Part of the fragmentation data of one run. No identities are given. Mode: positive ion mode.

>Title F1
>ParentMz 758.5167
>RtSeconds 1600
#m/z	relative abundance
69.0696	0.01
83.0856	0.01
97.1015	0.01
309.2794	0.14
310.2825	0.04
311.2852	0.01
756.0385	0.01
756.5394	0.01
758.5151	1.00
END

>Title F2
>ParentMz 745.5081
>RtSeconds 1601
#m/z	relative abundance
283.2634	0.04
284.2671	0.02
309.2795	0.05
310.2828	0.02
745.5068	1.00
END

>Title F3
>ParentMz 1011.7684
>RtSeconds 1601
#m/z	relative abundance
1010.7537	0.02
1011.7671	1.00
END

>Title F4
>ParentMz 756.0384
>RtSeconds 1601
#m/z	relative abundance
69.0696	0.03
81.0697	0.03
95.0858	0.04
309.2791	1.00
310.2825	0.20
311.2857	0.03
756.0386	0.12
END

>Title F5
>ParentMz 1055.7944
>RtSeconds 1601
#m/z	relative abundance
648.4627	0.03
1053.7710	0.02
1055.7928	1.00
END

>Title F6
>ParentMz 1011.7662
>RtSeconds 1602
#m/z	relative abundance
1011.7666	1.00
END

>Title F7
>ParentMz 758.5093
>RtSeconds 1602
#m/z	relative abundance
69.0695	0.01
309.2793	0.12
310.2833	0.04
311.2847	0.01
393.2095	0.01
756.0368	0.01
756.5400	0.01
758.5159	1.00
END

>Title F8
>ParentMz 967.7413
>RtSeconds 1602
#m/z	relative abundance
967.7414	1.00
END

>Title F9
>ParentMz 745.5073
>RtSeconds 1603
#m/z	relative abundance
283.2639	0.05
309.2786	0.04
745.5071	1.00
END

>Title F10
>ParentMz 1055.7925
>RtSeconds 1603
#m/z	relative abundance
648.4570	0.02
771.5219	0.02
773.5354	0.02
1055.7944	1.00
END

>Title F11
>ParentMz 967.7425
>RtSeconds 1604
#m/z	relative abundance
967.7433	1.00
END

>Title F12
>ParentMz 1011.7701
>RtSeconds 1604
#m/z	relative abundance
1011.7686	1.00
END

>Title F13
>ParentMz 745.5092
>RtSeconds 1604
#m/z	relative abundance
283.2630	0.06
309.2804	0.04
310.2835	0.01
745.5081	1.00
END

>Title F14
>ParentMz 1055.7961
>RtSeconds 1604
#m/z	relative abundance
648.4614	0.02
771.5269	0.02
773.5409	0.02
1055.7959	1.00
END

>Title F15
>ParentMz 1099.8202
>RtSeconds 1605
#m/z	relative abundance
1099.8218	1.00
END

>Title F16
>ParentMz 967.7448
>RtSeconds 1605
#m/z	relative abundance
965.7264	0.02
967.7406	1.00
END

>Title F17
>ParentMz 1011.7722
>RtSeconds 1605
#m/z	relative abundance
1009.7561	0.02
1011.7678	1.00
END

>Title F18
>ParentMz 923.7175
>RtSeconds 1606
#m/z	relative abundance
923.7159	1.00
END

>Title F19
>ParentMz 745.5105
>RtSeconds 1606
#m/z	relative abundance
283.2639	0.05
309.2781	0.04
310.2825	0.01
745.5078	1.00
END

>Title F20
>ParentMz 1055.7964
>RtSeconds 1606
#m/z	relative abundance
648.4578	0.03
1055.7942	1.00
END

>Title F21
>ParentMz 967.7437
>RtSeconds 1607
#m/z	relative abundance
967.7421	1.00
END

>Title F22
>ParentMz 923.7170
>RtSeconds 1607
#m/z	relative abundance
923.7167	1.00
END

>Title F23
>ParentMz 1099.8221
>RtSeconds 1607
#m/z	relative abundance
815.5500	0.04
817.5653	0.04
1099.8195	1.00
END

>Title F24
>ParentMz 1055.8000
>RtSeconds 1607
#m/z	relative abundance
771.5186	0.02
773.5339	0.02
1055.7943	1.00
END

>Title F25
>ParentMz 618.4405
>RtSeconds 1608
#m/z	relative abundance
618.4387	1.00
END

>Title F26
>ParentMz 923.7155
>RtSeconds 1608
#m/z	relative abundance
923.7145	1.00
END

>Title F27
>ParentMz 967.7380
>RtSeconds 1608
#m/z	relative abundance
965.7326	0.01
967.7418	1.00
END

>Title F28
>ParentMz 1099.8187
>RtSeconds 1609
#m/z	relative abundance
815.5465	0.03
817.5604	0.03
1099.8204	1.00
END

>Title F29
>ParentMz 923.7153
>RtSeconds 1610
#m/z	relative abundance
923.7146	1.00
END

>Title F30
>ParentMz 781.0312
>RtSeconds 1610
#m/z	relative abundance
309.2793	0.05
648.4602	0.22
649.4624	0.05
745.5054	0.09
746.0073	0.10
746.5066	0.04
781.0303	1.00
END

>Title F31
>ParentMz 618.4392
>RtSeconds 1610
#m/z	relative abundance
618.4379	1.00
END

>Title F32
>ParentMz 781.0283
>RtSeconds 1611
#m/z	relative abundance
309.2790	0.07
310.2814	0.03
648.4586	0.12
745.5070	0.05
746.0082	0.05
781.0297	1.00
END

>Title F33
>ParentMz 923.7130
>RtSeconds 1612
#m/z	relative abundance
923.7151	1.00
END

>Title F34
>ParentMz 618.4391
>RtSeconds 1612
#m/z	relative abundance
583.4190	0.03
618.4382	1.00
END

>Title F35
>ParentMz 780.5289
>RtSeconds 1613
#m/z	relative abundance
309.2797	0.07
310.2832	0.02
648.4600	0.04
746.0103	0.02
778.0492	0.01
778.5571	0.02
780.5287	1.00
END

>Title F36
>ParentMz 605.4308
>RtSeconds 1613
#m/z	relative abundance
226.9524	0.03
265.9627	0.04
605.4301	1.00
END

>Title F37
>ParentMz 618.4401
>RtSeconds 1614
#m/z	relative abundance
618.4385	1.00
END

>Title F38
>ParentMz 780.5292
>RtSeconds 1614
#m/z	relative abundance
309.2799	0.09
310.2831	0.02
648.4623	0.02
778.0504	0.02
778.5528	0.03
780.5290	1.00
END

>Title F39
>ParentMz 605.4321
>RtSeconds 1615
#m/z	relative abundance
265.9636	0.03
605.4304	1.00
END

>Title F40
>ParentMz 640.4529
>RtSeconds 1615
#m/z	relative abundance
605.4279	0.04
640.4525	1.00
END

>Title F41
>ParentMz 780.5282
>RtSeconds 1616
#m/z	relative abundance
309.2794	0.09
310.2826	0.02
648.4598	0.02
778.0490	0.01
778.5571	0.01
780.5295	1.00
END

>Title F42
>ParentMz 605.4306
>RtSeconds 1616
#m/z	relative abundance
265.9623	0.02
605.4310	1.00
END

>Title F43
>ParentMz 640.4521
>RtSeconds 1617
#m/z	relative abundance
605.4313	0.03
605.9351	0.02
640.4536	1.00
END

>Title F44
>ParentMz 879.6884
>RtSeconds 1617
#m/z	relative abundance
879.6910	1.00
END

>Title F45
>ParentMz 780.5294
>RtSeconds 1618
#m/z	relative abundance
95.0853	0.01
309.2792	0.08
310.2821	0.02
648.4608	0.01
778.0549	0.01
778.5538	0.01
780.5289	1.00
END

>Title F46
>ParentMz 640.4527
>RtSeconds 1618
#m/z	relative abundance
605.4343	0.03
605.9326	0.02
640.4523	1.00
END

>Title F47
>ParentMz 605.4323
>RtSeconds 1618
#m/z	relative abundance
265.9628	0.01
605.4302	1.00
END

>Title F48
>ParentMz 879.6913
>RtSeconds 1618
#m/z	relative abundance
780.5255	0.03
879.6904	1.00
END

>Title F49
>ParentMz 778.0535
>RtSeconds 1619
#m/z	relative abundance
69.0697	0.06
83.0852	0.05
309.2791	1.00
310.2828	0.23
778.0500	0.18
END

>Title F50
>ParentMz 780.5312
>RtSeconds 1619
#m/z	relative abundance
83.0855	0.01
309.2798	0.09
310.2838	0.02
311.2867	0.01
648.4606	0.02
778.0546	0.01
778.5568	0.01
780.5305	1.00
END

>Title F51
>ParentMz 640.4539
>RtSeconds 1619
#m/z	relative abundance
605.4320	0.02
605.9347	0.01
640.4537	1.00
END

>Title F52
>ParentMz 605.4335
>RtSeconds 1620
#m/z	relative abundance
265.9627	0.02
605.4313	1.00
END

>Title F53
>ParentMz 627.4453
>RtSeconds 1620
#m/z	relative abundance
626.4371	0.07
626.9391	0.05
627.4455	1.00
END

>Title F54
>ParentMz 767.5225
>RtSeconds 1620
#m/z	relative abundance
283.2635	0.06
309.2795	0.04
765.5334	0.04
767.5226	1.00
END

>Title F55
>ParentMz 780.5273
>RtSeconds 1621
#m/z	relative abundance
81.0697	0.01
309.2798	0.09
310.2836	0.03
648.4618	0.01
778.0532	0.01
778.5552	0.01
780.5294	1.00
END

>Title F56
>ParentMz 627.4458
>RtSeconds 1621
#m/z	relative abundance
626.4390	0.04
626.9399	0.02
627.4448	1.00
END

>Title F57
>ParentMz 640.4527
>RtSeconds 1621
#m/z	relative abundance
605.4315	0.02
640.4540	1.00
END

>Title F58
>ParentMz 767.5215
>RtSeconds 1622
#m/z	relative abundance
283.2645	0.05
309.2795	0.07
765.5373	0.04
767.5221	1.00
END

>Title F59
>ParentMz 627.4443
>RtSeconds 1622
#m/z	relative abundance
626.4361	0.03
626.9366	0.02
627.4442	1.00
END

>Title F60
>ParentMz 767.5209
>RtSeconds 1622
#m/z	relative abundance
283.2637	0.04
309.2800	0.03
765.5351	0.03
767.5208	1.00
END

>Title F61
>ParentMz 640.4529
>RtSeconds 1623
#m/z	relative abundance
605.4294	0.02
605.9316	0.02
640.4520	1.00
END

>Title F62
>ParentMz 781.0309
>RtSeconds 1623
#m/z	relative abundance
309.2802	0.05
310.2842	0.02
648.4626	0.03
778.5523	0.01
781.0312	1.00
END

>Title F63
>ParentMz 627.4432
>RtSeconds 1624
#m/z	relative abundance
309.2790	0.01
311.2952	0.01
627.4435	1.00
END

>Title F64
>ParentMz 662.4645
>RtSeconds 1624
#m/z	relative abundance
627.4427	0.12
627.9473	0.07
628.4499	0.04
662.4648	1.00
END

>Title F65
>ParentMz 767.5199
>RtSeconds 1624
#m/z	relative abundance
283.2640	0.04
309.2788	0.04
765.5391	0.03
767.5204	1.00
END

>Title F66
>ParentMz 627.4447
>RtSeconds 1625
#m/z	relative abundance
311.2949	0.01
627.4440	1.00
END

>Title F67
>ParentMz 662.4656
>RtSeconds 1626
#m/z	relative abundance
309.2805	0.02
627.4431	0.09
627.9453	0.06
628.4476	0.03
662.4659	1.00
END

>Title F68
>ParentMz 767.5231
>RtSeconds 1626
#m/z	relative abundance
283.2633	0.07
309.2811	0.05
765.5356	0.05
767.5206	1.00
END

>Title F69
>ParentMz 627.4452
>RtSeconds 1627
#m/z	relative abundance
309.2792	0.01
311.2944	0.01
627.4442	1.00
END

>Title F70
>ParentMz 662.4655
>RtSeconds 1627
#m/z	relative abundance
309.2781	0.01
627.4435	0.08
627.9451	0.03
628.4481	0.02
662.4648	1.00
END

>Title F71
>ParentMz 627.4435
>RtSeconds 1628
#m/z	relative abundance
309.2797	0.01
311.2939	0.01
627.4450	1.00
END

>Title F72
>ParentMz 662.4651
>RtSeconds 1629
#m/z	relative abundance
309.2806	0.01
627.4457	0.03
627.9470	0.03
628.4487	0.02
662.4660	1.00
END

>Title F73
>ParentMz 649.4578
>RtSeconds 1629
#m/z	relative abundance
648.4594	0.50
648.9503	0.08
649.4578	1.00
END

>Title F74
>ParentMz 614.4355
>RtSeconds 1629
#m/z	relative abundance
613.4276	0.05
614.4380	1.00
END

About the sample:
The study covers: Alphaproteobacteria, Gammaproteobacteria, Epsilonproteobacteria, Rubrobacteridae
Mass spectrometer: maXis
Preparation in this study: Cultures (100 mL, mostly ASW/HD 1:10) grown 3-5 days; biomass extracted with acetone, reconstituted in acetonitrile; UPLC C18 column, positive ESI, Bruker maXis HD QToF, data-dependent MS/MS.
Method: C18 reversed phase, positive ESI, maXis QToF
Material: bacterial cells
Extract: acetone extract of biomass
Data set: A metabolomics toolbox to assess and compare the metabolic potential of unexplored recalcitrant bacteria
